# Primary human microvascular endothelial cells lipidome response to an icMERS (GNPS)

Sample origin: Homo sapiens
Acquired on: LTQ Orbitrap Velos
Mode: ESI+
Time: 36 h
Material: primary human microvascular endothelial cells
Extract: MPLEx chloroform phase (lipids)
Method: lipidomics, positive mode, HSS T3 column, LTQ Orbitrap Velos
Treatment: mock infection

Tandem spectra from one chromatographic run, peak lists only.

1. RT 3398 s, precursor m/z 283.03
112.1394 , 50
137.0485 , 35
139.1225 , 20
149.0747 , 98
155.1580 , 23
185.1886 , 42
207.2382 , 29
267.0864 , 100

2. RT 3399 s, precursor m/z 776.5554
387.3380 , 38
390.2967 , 100
390.9606 , 3
510.3328 , 2
635.6099 , 8
758.6490 , 14

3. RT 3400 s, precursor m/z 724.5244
361.3378 , 30
364.2724 , 100
364.9156 , 2
583.5446 , 3
706.6340 , 16

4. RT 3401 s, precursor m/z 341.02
91.0565 , 2
130.0445 , 2
300.7439 , 2
324.9856 , 50
325.9858 , 7
341.0170 , 100

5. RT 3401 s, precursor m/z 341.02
83.1059 , 7
85.0890 , 9
109.1152 , 11
219.0012 , 14
271.2119 , 8
281.2292 , 18
285.2565 , 34
323.3483 , 31
325.0048 , 100
326.0159 , 77

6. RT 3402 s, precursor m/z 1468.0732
390.3172 , 33
577.6439 , 95
707.6734 , 12
718.6454 , 70
734.6635 , 64
748.7806 , 17
750.7127 , 100
760.4340 , 19
761.7002 , 13
966.8467 , 38

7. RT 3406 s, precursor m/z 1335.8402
786.7133 , 100
797.0701 , 33
798.6949 , 21
810.7244 , 66
811.8531 , 49
812.5646 , 25
952.9955 , 46
1114.9004 , 37
1298.1470 , 22
1317.9576 , 34

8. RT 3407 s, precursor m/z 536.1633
147.0654 , 15
149.0446 , 49
221.0839 , 14
281.0505 , 100
299.0611 , 69
326.9652 , 12
341.0169 , 15
344.9759 , 16
359.0277 , 11
415.0359 , 53

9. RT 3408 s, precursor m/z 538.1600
147.0655 , 22
149.0444 , 57
281.0504 , 76
282.0508 , 36
283.0476 , 84
299.0608 , 51
300.0613 , 28
301.0581 , 69
417.0340 , 100
505.1039 , 19

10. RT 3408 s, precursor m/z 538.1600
281.0881 , 5
282.0692 , 3
283.0834 , 7
505.1583 , 30
519.8492 , 3
521.1262 , 100

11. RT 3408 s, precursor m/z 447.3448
83.1153 , 3
99.1066 , 26
141.1125 , 97
149.0346 , 5
289.1597 , 100
307.1540 , 44
335.3280 , 2
429.4193 , 4

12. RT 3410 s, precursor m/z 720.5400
184.0474 , 5
577.6386 , 11
578.7934 , 23
579.5618 , 100

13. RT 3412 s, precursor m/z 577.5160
95.0850 , 52
97.1007 , 24
109.1008 , 36
111.1164 , 11
121.1008 , 19
123.1165 , 19
135.1165 , 20
239.2363 , 11
265.2518 , 20
577.5172 , 100

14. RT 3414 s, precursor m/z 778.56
387.3893 , 14
388.3488 , 23
389.3783 , 16
390.3437 , 46
391.3201 , 64
392.3399 , 33
417.3658 , 3
637.6401 , 100
759.7245 , 5
760.6846 , 21

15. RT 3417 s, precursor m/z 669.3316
295.2563 , 78
339.9899 , 24
650.5757 , 5
651.6821 , 21
652.3340 , 100

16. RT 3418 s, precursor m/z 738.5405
91.0537 , 40
93.0694 , 38
95.0850 , 37
105.0694 , 36
119.0852 , 51
121.1008 , 30
133.1008 , 36
280.2990 , 100
361.2728 , 42
378.2759 , 37

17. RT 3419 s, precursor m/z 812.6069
124.9994 , 5
184.0730 , 100
185.0764 , 24
186.0772 , 12
673.5146 , 2

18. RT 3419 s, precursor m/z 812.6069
184.0376 , 100
185.0472 , 21
186.0504 , 9
629.6378 , 2
673.5850 , 8
771.5913 , 12

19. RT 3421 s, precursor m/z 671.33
295.3517 , 42
296.2723 , 17
339.9916 , 8
341.0290 , 7
342.0333 , 19
652.3408 , 4
653.6249 , 19
654.3459 , 100

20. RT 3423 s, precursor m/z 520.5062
256.3139 , 4
257.2675 , 3
264.3322 , 80
265.2778 , 65
282.2890 , 8
283.2581 , 5
491.5328 , 16
502.6142 , 30
503.5457 , 100
504.2098 , 2

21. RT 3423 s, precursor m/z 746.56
184.0530 , 11
603.6193 , 8
604.7812 , 18
605.5965 , 100

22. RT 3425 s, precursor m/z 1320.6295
611.7269 , 30
629.0486 , 34
810.7398 , 65
811.7197 , 83
953.8475 , 61
954.7984 , 34
955.7834 , 39
1116.1322 , 40
1116.9713 , 51
1117.8953 , 100

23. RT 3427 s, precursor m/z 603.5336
95.0850 , 37
97.1007 , 21
109.1008 , 28
111.1165 , 12
121.1008 , 27
135.1166 , 28
149.1321 , 15
247.2416 , 15
265.2520 , 37
603.5330 , 100

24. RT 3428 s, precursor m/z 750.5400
119.0852 , 5
184.0730 , 100
185.0765 , 25
186.0773 , 8
266.2838 , 6
359.2575 , 5
361.2729 , 19
364.2605 , 11
387.2884 , 44
390.2755 , 8

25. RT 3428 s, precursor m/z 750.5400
184.0986 , 16
185.1239 , 4
359.3243 , 6
361.3432 , 22
364.2993 , 100
387.3694 , 39
390.3258 , 99
392.3435 , 23
609.5945 , 7
732.6556 , 33

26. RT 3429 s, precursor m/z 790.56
164.0082 , 2
184.0730 , 100
185.0765 , 39
186.0772 , 36
187.0811 , 8
605.5480 , 6
649.5149 , 8

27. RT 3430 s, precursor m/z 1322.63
630.9538 , 17
770.7809 , 44
782.8110 , 15
787.7740 , 20
810.6896 , 30
811.7885 , 28
812.8478 , 100
813.8267 , 46
993.7253 , 16
1119.0322 , 24

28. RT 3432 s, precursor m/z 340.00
91.0082 , 2
104.0162 , 3
121.0189 , 3
130.9911 , 29
196.9828 , 8
218.9845 , 5
230.0204 , 2
263.0099 , 2
276.0421 , 35
340.0041 , 100

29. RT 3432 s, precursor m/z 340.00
104.1353 , 15
125.1641 , 5
131.0412 , 8
197.1175 , 5
218.9850 , 29
263.0460 , 26
265.3277 , 8
276.0899 , 100
322.3654 , 18
323.3914 , 7

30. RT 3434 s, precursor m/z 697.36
283.3345 , 33
323.3079 , 45
340.0872 , 15
566.7986 , 14
573.6109 , 27
599.4975 , 24
641.5070 , 37
678.7148 , 42
679.6445 , 62
680.3427 , 100

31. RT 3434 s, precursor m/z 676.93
183.2315 , 4
293.2636 , 4
364.4030 , 5
367.3381 , 14
565.3786 , 8
593.3553 , 9
621.3547 , 100
640.6725 , 4
658.6588 , 40
659.6315 , 19

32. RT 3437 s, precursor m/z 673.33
295.3578 , 6
342.1160 , 16
343.0408 , 6
344.1703 , 5
617.6018 , 6
627.7220 , 5
637.9013 , 5
654.8322 , 14
656.2088 , 100
656.8090 , 5

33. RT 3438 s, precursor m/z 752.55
363.3512 , 17
364.3372 , 37
365.3061 , 45
366.2888 , 22
388.3566 , 16
390.3106 , 63
391.2841 , 14
392.3248 , 18
611.6053 , 100
734.6398 , 35

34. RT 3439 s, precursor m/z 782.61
184.1065 , 100
599.5981 , 5
627.6076 , 2
640.8020 , 3
641.6547 , 57
705.6824 , 2
706.7158 , 2
723.6157 , 30

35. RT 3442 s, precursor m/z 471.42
173.1076 , 23
201.1486 , 100
202.1175 , 13
217.2061 , 4
219.1126 , 10
243.1719 , 8
359.2909 , 4
415.2868 , 5
453.4863 , 7
454.4535 , 5

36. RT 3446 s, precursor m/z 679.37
305.3155 , 14
322.0467 , 86
323.3320 , 63
567.4391 , 3
623.4752 , 16
660.5963 , 7
661.7799 , 35
662.4445 , 100

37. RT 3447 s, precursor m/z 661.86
493.2479 , 7
549.3113 , 47
550.3151 , 9
605.3737 , 100
606.3776 , 24

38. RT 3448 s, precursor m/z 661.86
549.3257 , 12
550.3533 , 4
605.3828 , 100
606.3973 , 42
643.6223 , 6

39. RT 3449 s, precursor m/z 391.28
71.0703 , 16
113.1100 , 31
148.9965 , 100
167.0517 , 23
261.0335 , 16
279.1327 , 94
293.2940 , 5
294.3651 , 7
373.4138 , 18

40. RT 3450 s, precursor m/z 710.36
283.3341 , 100
297.2927 , 94
311.2745 , 17
454.5071 , 16
653.4283 , 62
654.5389 , 75
675.5884 , 15
691.6890 , 15
692.6774 , 84
693.6962 , 28

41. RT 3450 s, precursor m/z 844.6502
95.0850 , 4
109.1005 , 2
121.1009 , 3
124.9995 , 6
135.1167 , 2
184.0730 , 100
281.2470 , 41
283.2628 , 4
309.2778 , 41
659.5967 , 3

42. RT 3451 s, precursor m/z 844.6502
184.0941 , 4
281.2240 , 9
309.2680 , 10
659.6003 , 100
660.2226 , 2
703.6026 , 17
786.6815 , 5

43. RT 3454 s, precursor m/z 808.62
184.0739 , 99
625.6204 , 18
666.6968 , 3
667.6541 , 9
749.5774 , 100
750.6918 , 4

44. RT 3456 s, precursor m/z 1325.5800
540.5908 , 4
744.5618 , 6
745.6367 , 6
760.7797 , 12
774.6348 , 26
786.6363 , 100
787.7215 , 58
788.6631 , 8
1251.2579 , 5
1308.8103 , 5

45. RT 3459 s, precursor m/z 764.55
119.0853 , 4
184.0730 , 37
185.0767 , 4
186.0773 , 4
203.1790 , 5
280.2990 , 5
361.2727 , 38
378.2758 , 17
387.2882 , 100
404.2914 , 12

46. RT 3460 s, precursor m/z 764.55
184.0721 , 9
280.2772 , 4
361.2811 , 18
376.2986 , 4
378.2548 , 100
387.2840 , 44
404.2702 , 82
579.5616 , 12
623.5208 , 12
746.5726 , 31

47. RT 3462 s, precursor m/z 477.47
295.2765 , 12
309.2837 , 13
323.3138 , 14
337.3450 , 16
351.3073 , 17
365.3687 , 14
379.3479 , 16
393.3615 , 20
407.3427 , 11
459.4488 , 100

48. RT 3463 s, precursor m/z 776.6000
124.9994 , 2
184.0728 , 100
185.0763 , 23
186.0770 , 9
387.2879 , 15
390.2748 , 3
776.6071 , 3

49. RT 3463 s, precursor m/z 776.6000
184.0844 , 34
185.1178 , 9
186.0627 , 3
387.3112 , 29
390.2932 , 100
392.3362 , 3
416.2999 , 6
591.7399 , 3
635.7159 , 5
758.6572 , 19

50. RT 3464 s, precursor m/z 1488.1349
603.5652 , 35
718.6768 , 46
720.6135 , 100
744.5812 , 75
768.5692 , 81
770.6650 , 87
782.7361 , 11
784.7055 , 13
951.7585 , 9
1429.0032 , 9

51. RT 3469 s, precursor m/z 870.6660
124.9994 , 4
184.0730 , 100
307.2626 , 18
309.2779 , 29
311.2934 , 2
685.6069 , 3

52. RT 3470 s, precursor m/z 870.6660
184.0431 , 15
307.2438 , 27
309.3131 , 39
683.8008 , 5
684.7706 , 7
685.7184 , 100
729.7224 , 48
811.6330 , 5
812.7850 , 36
852.8307 , 9

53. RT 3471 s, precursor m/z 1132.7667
309.2776 , 7
610.6517 , 6
628.7026 , 60
646.6829 , 16
720.5937 , 9
721.6884 , 17
808.5388 , 7
952.7658 , 20
970.8730 , 17
1114.8041 , 100

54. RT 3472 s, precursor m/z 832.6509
124.9993 , 4
146.9814 , 8
184.0730 , 100
269.2468 , 10
297.2761 , 2
309.2782 , 11
369.2082 , 3
627.5295 , 4
649.5134 , 19
773.4963 , 3

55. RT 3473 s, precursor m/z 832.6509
184.0762 , 15
309.2694 , 10
647.6653 , 15
649.5675 , 13
691.7203 , 27
773.0497 , 10
773.6641 , 100
774.7743 , 14
789.5917 , 19
814.8704 , 8

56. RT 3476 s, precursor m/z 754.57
266.3285 , 4
364.3019 , 80
365.2887 , 100
366.2584 , 49
389.3391 , 21
390.3281 , 57
391.2927 , 48
392.2687 , 13
613.5908 , 48
736.5775 , 43

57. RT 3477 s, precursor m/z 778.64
387.2830 , 11
388.2858 , 15
389.3085 , 19
390.2654 , 56
391.2740 , 51
392.2721 , 30
393.2656 , 7
593.6282 , 6
637.5626 , 100
760.5740 , 22

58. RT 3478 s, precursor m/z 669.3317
277.2633 , 7
295.2763 , 59
339.9570 , 21
613.5032 , 5
650.8433 , 6
652.2143 , 100

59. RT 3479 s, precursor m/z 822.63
184.0456 , 100
185.0374 , 4
283.2279 , 4
639.5345 , 11
680.6064 , 4
681.5778 , 33
763.5477 , 63

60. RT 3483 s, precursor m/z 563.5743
123.1339 , 24
125.1307 , 25
137.1106 , 24
151.1588 , 46
193.2322 , 47
293.1557 , 33
507.4000 , 40
527.5651 , 48
545.5829 , 100
546.6196 , 28
